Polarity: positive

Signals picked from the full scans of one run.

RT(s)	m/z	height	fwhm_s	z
885	634.617	3.6e1	5	-
886	438.394	1.1e2	4	-
886	606.574	5.4e1	10	-
886	646.607	4.3e1	4	-
886	549.510	3.7e1	6	-
886	566.548	7.1e1	9	1
886	502.432	6.8e1	25	-
886	590.544	6.1e1	7	-
886	588.529	5.1e1	14	-
886	618.584	4.4e1	15	-
886	474.399	3.9e1	6	-
886	630.583	3.6e1	4	-
887	524.502	7.0e1	7	-
887	650.646	3.6e1	6	-
887	579.548	3.6e1	4	-
887	512.405	7.7e1	10	-
887	456.444	6.5e1	5	1
887	484.480	5.2e1	5	-
888	283.283	6.6e1	5	-
888	446.349	4.0e1	2	-
888	463.394	3.9e1	9	-
888	531.457	3.8e1	9	-
888	454.426	1.4e2	17	1
888	556.442	8.0e1	8	-
888	186.978	7.4e1	5	-
888	540.438	6.0e1	16	-
888	485.380	3.9e1	3	-
888	656.587	3.6e1	6	-
889	546.485	7.8e1	7	-
889	442.427	6.6e1	4	-
889	505.449	5.3e1	14	-
889	533.481	4.5e1	4	-
889	527.417	4.4e1	3	-
889	511.488	4.3e1	5	-
889	478.426	1.4e2	4	1
889	469.447	5.4e1	7	-
889	144.984	4.4e1	14	-
889	499.399	4.0e1	12	-
890	529.423	5.5e1	4	-
890	604.572	5.1e1	5	-
